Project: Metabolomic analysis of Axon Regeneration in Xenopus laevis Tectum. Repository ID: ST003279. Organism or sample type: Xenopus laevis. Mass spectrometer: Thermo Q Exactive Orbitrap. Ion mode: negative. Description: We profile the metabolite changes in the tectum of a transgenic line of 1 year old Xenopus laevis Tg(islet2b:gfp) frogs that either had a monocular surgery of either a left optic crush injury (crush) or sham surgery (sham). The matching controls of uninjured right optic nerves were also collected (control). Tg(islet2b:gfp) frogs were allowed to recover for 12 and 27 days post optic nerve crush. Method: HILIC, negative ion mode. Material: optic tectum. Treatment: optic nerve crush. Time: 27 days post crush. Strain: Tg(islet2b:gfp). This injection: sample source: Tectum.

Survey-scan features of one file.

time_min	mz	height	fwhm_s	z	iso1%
13.59	188.9713	3.0e3	14	-	-
13.59	284.0811	2.5e3	7	-	-
13.59	232.1091	2.3e3	7	-	-
13.59	287.0847	2.1e3	6	-	-
13.59	156.0558	2.0e3	8	-	-
13.59	325.1847	1.9e3	8	-	-
13.59	87.7149	1.7e3	19	-	-
13.64	789.4553	1.9e3	14	-	-
13.69	180.9725	3.3e4	4	-	-
13.69	128.9586	3.2e4	4	-	-
13.69	158.8460	2.7e4	4	-	-
13.69	161.8415	2.6e4	4	-	-
13.69	92.9268	2.6e4	4	-	-
13.69	102.9557	2.3e4	4	-	-
13.69	248.9607	1.6e4	4	-	-
13.69	93.0067	1.4e4	4	-	-
13.69	166.8325	1.3e4	4	-	-
13.69	421.2272	1.1e4	5	-	-
13.69	129.9748	1.0e4	6	-	-
13.69	187.8605	9.9e3	4	-	-
13.69	214.1347	6.8e3	4	-	-
13.69	135.9700	6.6e3	6	-	-
13.69	262.9765	6.2e3	5	-	-
13.69	113.9879	5.8e3	10	-	-
13.69	196.9466	5.8e3	5	-	-
13.69	236.0870	4.4e3	24	-	-
13.69	88.0028	3.2e3	10	-	-
13.69	106.0215	2.9e3	8	-	-
13.69	789.4365	2.7e3	12	-	-
13.69	197.9628	1.9e3	17	-	-
13.69	90.9792	1.9e3	16	-	-
13.74	92.0058	2.9e4	7	-	-
13.74	119.0339	1.2e4	3	-	-
13.74	94.9894	1.2e4	9	-	-
13.74	107.9927	1.1e4	8	-	-
13.74	96.9864	3.8e3	9	-	-
13.74	91.0256	2.6e3	14	-	-
13.74	89.0232	2.4e3	14	-	-
13.74	130.9558	2.4e3	18	-	-
13.74	181.8374	2.3e3	13	-	-
13.74	422.2306	2.2e3	19	-	-
13.74	254.9973	2.2e3	16	-	-
13.74	96.9210	2.1e3	15	-	-
13.74	217.8654	1.5e3	10	-	-
13.74	128.9320	1.4e3	14	-	-
13.74	87.7204	1.2e3	19	-	-
13.76	193.8151	3.5e4	3	-	-
13.76	248.9606	1.6e4	4	-	-
13.76	196.8109	1.6e4	5	-	-
13.76	94.9239	1.3e4	6	-	-
13.76	127.0003	1.2e4	6	-	-
13.76	164.8386	8.4e3	12	-	-
13.76	194.9883	5.9e3	10	-	-
13.76	142.9089	5.7e3	7	-	-
13.76	169.8733	5.6e3	14	-	-
13.76	137.0082	4.8e3	17	-	-
13.76	262.9763	4.5e3	6	-	-
13.76	344.9795	2.6e3	9	-	-
13.76	211.8306	1.5e3	5	-	-
13.80	259.8165	2.6e4	10	-	-
13.80	155.8733	5.3e3	7	-	-
13.80	116.0028	5.2e3	10	-	-
13.80	199.0351	2.3e3	9	-	-
13.80	87.7137	2.3e3	12	-	-
13.80	72.9419	2.1e3	10	-	-
13.81	219.8552	3.7e4	5	-	-
13.81	193.8152	3.7e4	3	-	-
13.81	205.8394	3.6e4	7	-	-
13.81	136.8622	3.3e4	4	-	-
13.81	235.0836	3.2e4	6	-	-
13.81	161.8416	2.7e4	4	-	-
13.81	158.8460	1.6e4	4	-	-
13.81	123.9011	1.4e4	14	-	-
13.81	381.1606	1.3e4	7	1	25
13.81	136.8610	1.3e4	7	-	-
13.81	209.8335	1.2e4	7	-	-
13.81	148.0065	1.1e4	4	-	-
13.81	140.9119	9.7e3	7	-	-
13.81	186.1032	9.3e3	4	-	-
13.81	187.8606	9.0e3	5	-	-
13.81	135.9701	7.7e3	4	-	-
13.81	214.1348	7.6e3	4	-	-
13.81	116.9275	7.6e3	5	-	-
13.81	119.9459	7.1e3	10	-	-
13.81	200.1190	7.0e3	12	-	-
13.81	179.8411	6.3e3	7	-	-
13.81	182.0221	6.1e3	4	-	-
13.81	138.8592	6.0e3	12	-	-
13.81	146.9651	5.5e3	7	-	-
13.81	170.9436	5.4e3	10	-	-
13.81	219.0967	5.2e3	8	-	-
13.81	167.8360	4.1e3	4	-	-
13.81	256.9943	3.8e3	30	-	-
13.81	121.9430	3.6e3	22	-	-
13.81	157.8716	2.8e3	6	-	-
13.81	789.4139	2.8e3	7	-	-
13.81	182.9881	2.5e3	8	-	-
13.81	87.7142	2.4e3	4	-	-
13.81	233.9182	2.4e3	16	-	-
13.81	211.9731	2.0e3	31	-	-
13.81	240.0048	1.9e3	16	-	-
13.81	91.8758	1.7e3	21	-	-
13.81	231.0709	1.6e3	23	-	-
13.90	87.7182	1.6e3	23	-	-
13.94	188.8970	1.0e4	13	-	-
13.94	316.9481	5.9e3	22	-	-
13.94	789.4437	2.0e3	5	-	-
13.94	230.0072	1.7e3	8	-	-
13.94	287.0846	1.5e3	27	-	-
13.95	159.8444	3.3e4	7	-	-
13.95	439.6847	3.1e4	6	-	-
13.95	158.8459	3.1e4	5	-	-
13.95	441.6816	3.0e4	6	-	-
13.95	258.0467	2.7e4	7	-	-
13.95	123.9011	2.3e4	7	-	-
13.95	209.8335	2.0e4	7	-	-
13.95	443.6787	1.9e4	6	-	-
13.95	203.7987	1.6e4	6	-	-
13.95	163.8386	1.6e4	7	-	-
13.95	140.9118	1.4e4	4	-	-
13.95	119.9459	1.4e4	7	-	-
13.95	136.8610	1.4e4	7	-	-
13.95	437.6878	1.3e4	6	-	-
13.95	127.0003	1.3e4	7	-	-
13.95	166.8325	1.2e4	7	-	-
13.95	187.8605	1.2e4	5	-	-
13.95	135.9701	1.0e4	7	-	-
13.95	102.9556	9.7e3	6	-	-
13.95	214.1347	9.7e3	7	-	-
13.95	186.1031	9.6e3	4	-	-
13.95	125.8981	9.5e3	6	-	-
13.95	170.8702	8.8e3	6	-	-
13.95	177.8442	8.5e3	8	-	-
13.95	469.7130	8.3e3	9	-	-
13.95	258.8192	8.3e3	27	-	-
13.95	118.9297	8.3e3	7	-	-
13.95	169.8733	8.1e3	6	-	-
13.95	256.8222	7.8e3	6	-	-
13.95	253.8270	7.7e3	6	-	-
13.95	467.7158	7.6e3	6	-	-
13.95	189.9311	7.4e3	6	-	-
13.95	190.9279	7.2e3	4	-	-
13.95	116.9274	7.0e3	7	-	-
13.95	189.8576	6.6e3	7	-	-
13.95	236.0959	6.3e3	7	-	-
13.95	264.9347	6.3e3	8	-	-
13.95	250.1118	5.9e3	6	-	-
13.95	179.8414	5.9e3	6	-	-
13.95	471.7100	5.8e3	5	-	-
13.95	152.8829	5.8e3	6	-	-
13.95	180.8991	5.6e3	6	-	-
13.95	166.8358	5.5e3	8	-	-
13.95	196.9466	5.5e3	14	-	-
13.95	166.8342	5.3e3	9	-	-
13.95	153.8678	5.3e3	8	-	-
13.95	167.9310	5.3e3	14	-	-
13.95	261.8135	5.2e3	19	-	-
13.95	231.9316	5.0e3	8	-	-
13.95	150.8858	5.0e3	10	-	-
13.95	411.6535	4.7e3	12	-	-
13.95	110.8979	4.1e3	4	-	-
13.95	181.8368	3.8e3	8	-	-
13.95	221.0528	3.8e3	9	-	-
13.95	238.9316	3.7e3	12	-	-
13.95	254.9973	3.7e3	8	-	-
13.95	203.9468	3.7e3	12	-	-
13.95	280.0703	3.7e3	9	-	-
13.95	325.1847	3.3e3	18	-	-
13.95	298.0967	3.1e3	9	-	-
13.95	197.0380	3.1e3	6	-	-
13.95	154.8977	3.0e3	7	-	-
13.95	68.9944	2.6e3	8	-	-
13.95	156.0559	2.5e3	21	-	-
13.95	218.8170	2.5e3	6	-	-
13.95	196.0723	2.3e3	6	-	-
13.95	87.7142	2.3e3	7	-	-
13.95	284.0812	2.1e3	5	-	-
13.95	115.0026	2.0e3	5	-	-
13.95	239.7603	2.0e3	5	-	-
13.95	434.5797	1.8e3	5	-	-
13.95	254.9058	1.8e3	5	-	-
13.95	992.9046	1.6e3	10	-	-
13.95	241.7578	1.6e3	8	-	-
13.95	224.0773	1.5e3	7	-	-
13.95	186.8636	1.4e3	5	-	-
13.95	220.8546	1.4e3	9	-	-
13.95	423.2076	1.4e3	7	-	-
13.95	128.8771	1.3e3	5	-	-
13.97	92.9268	1.5e4	10	-	-
13.97	93.0067	9.4e3	10	-	-
13.97	104.9527	5.2e3	7	-	-
13.97	172.9406	1.9e3	8	-	-
13.99	286.0812	1.0e4	12	-	-
13.99	219.8453	3.9e3	13	-	-
13.99	157.8622	3.0e3	9	-	-
13.99	221.8423	2.7e3	7	-	-
13.99	384.9359	2.4e3	13	-	-
13.99	157.8717	2.2e3	8	-	-
13.99	87.7164	2.0e3	25	-	-
13.99	238.0930	1.4e3	8	-	-
14.01	198.8080	3.2e4	7	-	-
14.01	160.8428	1.8e4	4	-	-
14.01	209.0677	1.7e4	7	-	-
14.01	248.9606	1.3e4	7	-	-
14.01	381.1605	1.3e4	7	-	-
14.01	421.2272	1.2e4	7	1	28
14.01	162.8417	1.1e4	4	-	-
14.01	119.0339	1.0e4	8	-	-
14.01	186.1031	9.3e3	3	-	-
14.01	200.1189	9.0e3	7	-	-
14.01	148.0065	8.9e3	7	-	-
14.01	125.8993	8.5e3	7	-	-
14.01	158.9902	8.1e3	9	-	-
14.01	142.9089	7.1e3	7	-	-
14.01	155.8734	6.9e3	7	-	-
14.01	182.0220	6.4e3	7	-	-
14.01	129.9748	6.1e3	7	-	-
14.01	170.9435	5.3e3	7	-	-
14.01	222.0802	5.2e3	7	-	-
14.01	146.9651	5.1e3	7	-	-
14.01	383.1575	4.6e3	7	-	-
14.01	108.9008	4.6e3	9	-	-
14.01	116.0028	4.5e3	8	-	-
14.01	121.9430	3.8e3	7	-	-
14.01	120.9268	2.5e3	32	-	-
14.01	169.9281	2.5e3	5	-	-
14.01	209.0614	2.4e3	8	-	-
14.01	252.1089	2.1e3	6	-	-
14.01	144.0344	2.1e3	22	-	-
14.01	181.8992	1.9e3	5	-	-
14.01	163.9879	1.9e3	9	-	-
14.01	258.9913	1.5e3	6	-	-
14.01	306.9194	1.4e3	15	-	-
14.01	298.9433	1.4e3	6	-	-
14.01	215.1380	1.3e3	5	-	-
14.01	260.1407	1.2e3	7	-	-
14.02	102.9557	1.6e4	8	-	-
14.02	94.9893	6.3e3	14	-	-
14.02	88.0028	2.7e3	18	-	-
14.02	213.9701	1.2e3	14	-	-
14.04	87.7096	1.2e3	10	-	-
14.08	91.0022	1.8e4	10	-	-
14.13	87.7086	1.2e3	10	-	-
14.14	193.8151	3.8e4	3	-	-
14.14	84.9499	3.5e4	4	-	-
14.14	180.9725	2.3e4	6	-	-
14.14	128.9585	2.3e4	4	-	-
14.14	92.0058	2.0e4	4	-	-
14.14	92.9268	1.8e4	5	-	-
14.14	134.8936	1.4e4	10	-	-
14.14	94.9239	1.3e4	4	-	-
14.14	188.8970	1.3e4	4	-	-
14.14	248.9606	1.3e4	4	-	-
14.14	381.1605	1.2e4	6	-	-
14.14	421.2272	1.1e4	6	-	-
14.14	119.0339	1.0e4	6	-	-
14.14	148.0065	9.3e3	5	-	-
14.14	127.0003	8.2e3	4	-	-
14.14	186.1031	7.7e3	6	-	-
14.14	93.0067	7.7e3	4	-	-
14.14	200.1189	6.3e3	12	-	-
14.14	116.9275	6.2e3	6	-	-
14.14	117.9999	6.2e3	7	-	-
14.14	116.0029	6.0e3	5	-	-
14.14	104.9527	5.7e3	5	-	-
14.14	182.0220	5.6e3	5	-	-
14.14	166.9148	5.4e3	5	-	-
14.14	196.9465	5.0e3	8	-	-
14.14	199.0350	4.6e3	8	-	-
14.14	197.0380	4.3e3	4	-	-
14.14	383.1575	4.2e3	8	-	-
14.14	155.8648	3.8e3	7	-	-
14.14	332.9224	2.8e3	8	-	-
14.14	311.1691	2.8e3	16	-	-
14.14	169.9281	2.8e3	6	-	-
14.14	130.9557	2.6e3	19	-	-
14.14	282.0674	1.7e3	9	-	-
14.14	163.9879	1.6e3	12	-	-
14.14	114.9888	1.3e3	18	-	-
14.18	159.8444	3.4e4	4	-	-
14.18	161.8415	3.2e4	5	-	-
14.18	136.8622	2.6e4	6	-	-
14.18	259.8165	2.3e4	6	-	-
14.18	158.8460	1.8e4	5	-	-
14.18	123.9010	1.5e4	6	-	-
14.18	209.8335	1.3e4	5	-	-
14.18	439.6846	1.3e4	6	-	-
14.18	163.8386	1.2e4	6	-	-
14.18	223.8493	1.2e4	12	-	-
14.18	164.8386	1.1e4	5	-	-
14.18	136.8610	9.7e3	6	-	-
14.18	119.9459	9.0e3	6	-	-
14.18	167.9310	7.8e3	6	-	-
14.18	125.8993	6.6e3	7	-	-
14.18	177.8443	6.4e3	7	-	-
14.18	155.8733	5.8e3	7	-	-
14.18	142.9089	5.8e3	6	-	-
14.18	169.8733	5.7e3	4	-	-
14.18	258.8193	5.4e3	6	-	-
14.18	316.9481	5.2e3	8	-	-
14.18	125.8981	4.8e3	6	-	-
14.18	118.9297	4.5e3	6	-	-
14.18	236.0960	4.4e3	12	-	-
14.18	253.8270	4.1e3	8	-	-
14.18	152.8828	4.0e3	5	-	-
14.18	261.8136	3.4e3	10	-	-
14.18	121.9430	3.4e3	5	-	-
14.18	238.9317	3.2e3	6	-	-
14.18	156.0559	2.9e3	6	-	-
14.18	174.9555	2.9e3	6	-	-
14.18	186.8636	2.5e3	5	-	-
14.18	168.8315	2.1e3	8	-	-
14.18	184.0190	2.0e3	35	-	-
14.18	157.8621	1.7e3	10	-	-
14.18	115.0026	1.7e3	9	-	-
14.18	789.4482	1.7e3	6	-	-
14.18	87.7165	1.6e3	14	-	-
14.18	270.0655	1.2e3	10	-	-
14.23	164.8359	2.0e4	5	-	-
14.27	193.8151	3.7e4	4	-	-
14.27	207.8364	3.2e4	4	-	-
14.27	219.8551	2.8e4	4	-	-
14.27	134.8651	2.6e4	5	-	-
14.27	221.8522	2.5e4	4	-	-
14.27	258.0467	1.1e4	7	1	13
14.27	136.8610	9.5e3	4	-	-
14.27	92.0058	9.4e3	7	-	-
14.27	158.8459	9.0e3	5	-	-
14.27	164.8387	7.9e3	4	-	-
14.27	94.9239	6.2e3	4	-	-
14.27	169.8733	4.9e3	6	-	-
14.27	182.0220	4.1e3	8	-	-
14.27	178.9767	1.4e3	30	-	-
14.28	134.8937	1.7e4	4	-	-
14.28	188.8970	8.4e3	13	-	-
14.30	87.7102	1.2e3	22	-	-
14.32	105.0182	3.3e4	6	-	-
14.32	87.7079	1.2e3	8	-	-
14.44	134.8936	1.5e4	6	-	-
14.44	102.9556	7.3e3	3	-	-
14.44	166.9148	5.6e3	4	-	-
14.44	136.8907	4.8e3	6	-	-
14.44	167.8359	4.4e3	10	-	-
14.46	193.8151	3.4e4	3	-	-
14.46	218.0932	2.8e4	4	1	15
14.46	255.8222	2.8e4	4	-	-
14.46	257.8193	2.7e4	4	-	-
14.46	134.8639	2.6e4	4	-	-
14.46	92.0058	2.1e4	3	-	-
14.46	205.8393	2.1e4	4	-	-
14.46	164.8355	2.0e4	4	-	-
14.46	207.8364	1.8e4	4	-	-
14.46	128.9586	1.7e4	4	-	-
14.46	161.8414	1.7e4	4	-	-
14.46	92.9268	1.6e4	3	-	-
14.46	159.8444	1.5e4	4	-	-
14.46	221.8521	1.5e4	4	-	-
14.46	219.8550	1.4e4	4	-	-
14.46	180.9725	1.3e4	4	-	-
14.46	94.9239	9.6e3	5	-	-
14.46	140.9118	9.5e3	4	-	-
14.46	381.1604	8.9e3	4	-	-
14.46	93.0067	8.9e3	3	-	-
14.46	119.0339	7.9e3	4	-	-
14.46	123.9010	6.9e3	5	-	-
14.46	163.8385	6.8e3	6	-	-
14.46	259.8164	6.6e3	5	-	-
14.46	94.9893	6.1e3	4	-	-
14.46	209.8334	6.1e3	4	-	-
14.46	182.0220	5.6e3	4	-	-
14.46	203.7986	5.2e3	4	-	-
14.46	439.6846	4.8e3	3	-	-
14.46	158.8459	4.7e3	5	-	-
14.46	117.9999	4.4e3	4	-	-
14.46	441.6818	4.2e3	8	-	-
14.46	104.9527	3.8e3	7	-	-
14.46	137.0082	3.7e3	6	-	-
14.46	250.1117	3.6e3	8	-	-
14.46	280.0703	3.3e3	6	-	-
14.46	170.9435	3.2e3	4	-	-
14.46	132.8658	3.2e3	8	-	-
14.46	236.0869	3.2e3	4	-	-
14.46	166.8342	2.7e3	5	-	-
14.46	443.6787	2.6e3	4	-	-
14.46	72.9418	2.2e3	8	-	-
14.46	87.7128	1.8e3	27	-	-
14.46	87.7087	1.5e3	12	-	-
14.46	789.4063	1.3e3	10	-	-
14.49	162.8384	2.3e4	6	-	-
14.49	87.7115	1.6e3	12	-	-
14.51	87.7133	1.3e3	38	-	-
14.53	162.8382	1.9e4	4	-	-
14.53	256.9195	1.4e3	13	-	-
14.58	87.7179	1.4e3	13	-	-
14.60	164.8355	3.8e4	8	-	-
14.60	235.0836	3.6e4	4	-	-
14.60	218.0932	3.5e4	4	-	-
14.60	207.8364	3.3e4	4	-	-
14.60	205.8393	3.2e4	4	-	-
14.60	136.8621	2.8e4	4	-	-
